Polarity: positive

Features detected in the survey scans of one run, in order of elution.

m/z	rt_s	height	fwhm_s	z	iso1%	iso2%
526.504	960	4.4e1	12	-	-	-
589.517	960	2.9e1	5	-	-	-
471.305	960	2.3e1	4	-	-	-
603.377	960	2.0e1	7	-	-	-
142.997	960	1.7e1	5	-	-	-
184.983	960	6.4e1	7	-	-	-
650.606	960	6.0e1	7	-	-	-
228.194	960	5.7e1	3	-	-	-
602.530	960	4.7e1	4	-	-	-
661.388	960	3.8e1	4	-	-	-
614.516	960	3.3e1	3	-	-	-
186.976	960	2.8e1	8	-	-	-
642.548	961	4.4e1	4	-	-	-
574.497	961	4.3e1	3	-	-	-
421.239	961	4.3e1	2	-	-	-
675.621	961	2.1e1	5	-	-	-
223.982	961	2.0e1	5	-	-	-
504.413	961	1.7e1	3	-	-	-
596.570	961	6.4e1	27	-	-	-
275.263	961	6.4e1	4	-	-	-
538.499	961	6.3e1	6	-	-	-
660.593	961	4.9e1	7	-	-	-
534.463	961	4.4e1	3	-	-	-
512.487	961	4.3e1	7	1	33	-
623.598	961	3.2e1	6	-	-	-
146.985	961	3.0e1	10	-	-	-
649.590	961	2.4e1	3	-	-	-
691.643	961	2.3e1	7	-	-	-
311.567	962	6.5e1	4	-	-	-
410.218	962	3.8e1	5	-	-	-
635.580	962	2.9e1	7	-	-	-
541.519	962	2.6e1	4	-	-	-
529.346	962	2.2e1	4	-	-	-
547.462	962	1.7e1	4	-	-	-
715.135	962	1.7e1	5	-	-	-
621.564	962	5.4e1	4	-	-	-
136.026	962	1.6e1	3	-	-	-
791.479	962	1.6e1	5	-	-	-
608.566	963	7.3e1	21	-	-	-
579.527	963	4.4e1	10	-	-	-
556.538	963	3.1e1	3	-	-	-
256.143	963	2.8e1	3	-	-	-
226.950	963	2.8e1	6	-	-	-
645.562	963	2.6e1	8	-	-	-
661.586	963	2.3e1	3	-	-	-
616.546	963	4.8e1	2	-	-	-
623.587	963	3.7e1	4	-	-	-
555.529	963	3.5e1	6	-	-	-
586.496	963	3.3e1	7	-	-	-
523.472	963	2.7e1	5	-	-	-
243.875	963	2.6e1	6	-	-	-
673.575	963	2.3e1	4	-	-	-
730.654	963	1.4e1	2	-	-	-
580.550	964	7.6e1	6	-	-	-
602.522	964	5.4e1	18	-	-	-
471.316	964	3.7e1	4	-	-	-
804.494	964	3.4e1	4	-	-	-
338.329	964	2.5e1	6	-	-	-
273.162	964	2.3e1	5	-	-	-
532.441	964	2.2e1	9	-	-	-
482.433	964	1.6e1	5	-	-	-
605.539	965	3.3e1	8	-	-	-
182.969	965	3.3e1	4	-	-	-
223.989	965	2.6e1	5	-	-	-
812.453	965	2.4e1	4	-	-	-
716.662	965	2.2e1	3	-	-	-
938.510	965	1.9e1	3	-	-	-
582.548	965	6.1e1	5	-	-	-
638.607	965	5.4e1	3	-	-	-
579.227	965	1.9e1	2	-	-	-
621.379	965	1.7e1	3	-	-	-
510.470	966	4.8e1	6	-	-	-
567.527	966	3.9e1	9	-	-	-
708.655	966	1.9e1	5	-	-	-
629.551	966	1.7e1	4	-	-	-
576.512	966	7.6e1	40	-	-	-
636.594	966	6.6e1	14	-	-	-
538.491	966	6.2e1	5	-	-	-
630.553	966	5.3e1	17	-	-	-
143.967	966	5.0e1	4	-	-	-
644.563	966	4.1e1	6	-	-	-
565.507	966	3.8e1	5	-	-	-
702.651	966	3.0e1	5	-	-	-
625.605	966	2.3e1	5	-	-	-
568.536	967	6.6e1	4	-	-	-
582.557	967	6.6e1	28	-	-	-
534.473	967	5.7e1	5	-	-	-
664.630	967	4.4e1	4	1	52	-
782.511	967	4.3e1	5	-	-	-
680.635	967	3.5e1	4	-	-	-
676.610	967	3.4e1	5	-	-	-
215.120	967	2.2e1	6	-	-	-
470.446	967	1.7e1	11	-	-	-
507.441	967	1.6e1	2	-	-	-
141.964	967	5.7e1	6	-	-	-
635.592	967	3.9e1	9	-	-	-
574.489	968	4.6e1	4	-	-	-
593.541	968	4.4e1	5	-	-	-
672.600	968	3.3e1	4	-	-	-
532.454	968	2.7e1	4	-	-	-
511.471	968	1.8e1	6	-	-	-
136.024	968	1.4e1	3	-	-	-
538.506	968	6.9e1	11	-	-	-
662.614	968	5.6e1	5	-	-	-
648.598	968	5.5e1	9	-	-	-
548.488	968	5.4e1	8	-	-	-
143.962	968	4.7e1	18	-	-	-
591.511	969	4.0e1	5	-	-	-
526.502	969	3.7e1	9	-	-	-
568.542	969	7.6e1	15	-	-	-
606.551	969	7.6e1	11	-	-	-
633.572	969	3.3e1	7	-	-	-
583.548	969	2.8e1	5	-	-	-
528.511	969	2.6e1	4	-	-	-
698.611	969	1.9e1	6	-	-	-
518.437	969	1.9e1	2	-	-	-
638.606	970	5.1e1	4	-	-	-
652.623	970	4.6e1	9	-	-	-
607.562	970	4.2e1	3	-	-	-
692.648	970	3.0e1	3	-	-	-
182.190	970	2.4e1	4	-	-	-
102.133	970	2.0e1	16	-	-	-
521.444	970	2.0e1	3	-	-	-
581.538	970	3.8e1	7	-	-	-
640.546	970	3.0e1	5	-	-	-
587.491	970	1.9e1	6	-	-	-
514.498	970	1.8e1	7	-	-	-
268.219	971	6.4e1	3	-	-	-
250.172	971	5.5e1	4	-	-	-
301.280	971	5.3e1	4	-	-	-
228.185	971	4.1e1	5	-	-	-
672.589	971	4.1e1	3	-	-	-
565.520	971	3.9e1	2	-	-	-
600.384	971	3.7e1	4	-	-	-
637.595	971	3.2e1	8	-	-	-
535.463	971	2.7e1	6	-	-	-
144.985	971	6.9e1	59	-	-	-
588.512	971	4.4e1	4	-	-	-
574.498	971	4.2e1	6	-	-	-
600.370	971	3.3e1	7	-	-	-
136.027	971	1.8e1	10	-	-	-
522.468	972	4.5e1	11	-	-	-
676.629	972	4.4e1	7	-	-	-
595.556	972	4.0e1	10	-	-	-
563.491	972	3.3e1	7	-	-	-
273.160	972	2.3e1	5	-	-	-
658.574	972	4.4e1	7	-	-	-
660.580	972	3.8e1	5	-	-	-
471.308	972	2.3e1	5	-	-	-
708.677	972	1.7e1	5	-	-	-
705.649	972	1.6e1	6	-	-	-
560.490	973	4.1e1	5	-	-	-
546.459	973	3.4e1	15	-	-	-
642.553	973	3.2e1	5	-	-	-
508.463	973	3.1e1	3	-	-	-
226.950	973	2.5e1	4	-	-	-
506.449	973	2.2e1	5	-	-	-
485.317	973	1.9e1	6	-	-	-
633.378	973	1.6e1	5	-	-	-
597.578	973	3.1e1	7	-	-	-
441.300	973	2.9e1	3	-	-	-
111.522	973	2.6e1	6	-	-	-
622.590	974	6.3e1	9	-	-	-
574.507	974	5.3e1	6	-	-	-
591.523	974	4.1e1	5	-	-	-
520.458	974	3.1e1	14	-	-	-
140.996	974	3.1e1	6	-	-	-
113.021	974	1.8e1	7	-	-	-
557.538	974	1.4e1	5	-	-	-
170.099	974	1.4e1	6	-	-	-
634.575	974	5.9e1	6	-	-	-
524.490	974	4.8e1	4	-	-	-
215.124	974	2.7e1	11	-	-	-
613.487	974	1.8e1	5	-	-	-
184.987	975	3.9e1	7	-	-	-
523.460	975	2.7e1	4	-	-	-
572.466	975	2.1e1	4	-	-	-
527.490	975	1.8e1	4	-	-	-
633.569	975	2.9e1	4	-	-	-
582.555	976	6.6e1	8	-	-	-
648.589	976	6.1e1	14	-	-	-
630.566	976	5.0e1	7	-	-	-
678.644	976	4.7e1	7	-	-	-
600.512	976	4.1e1	15	1	51	-
637.602	976	3.7e1	10	-	-	-
718.652	976	2.4e1	4	-	-	-
102.134	976	2.1e1	11	-	-	-
533.445	976	1.8e1	4	-	-	-
531.431	976	1.4e1	7	-	-	-
550.500	976	6.0e1	12	1	57	-
652.634	976	4.6e1	5	-	-	-
551.496	976	3.9e1	4	-	-	-
553.516	976	3.2e1	5	-	-	-
732.672	976	1.4e1	3	-	-	-
610.585	977	5.8e1	6	-	-	-
780.501	977	3.1e1	7	-	-	-
692.654	977	3.0e1	7	-	-	-
575.508	977	2.3e1	8	-	-	-
720.677	977	1.9e1	5	-	-	-
694.644	977	1.8e1	4	-	-	-
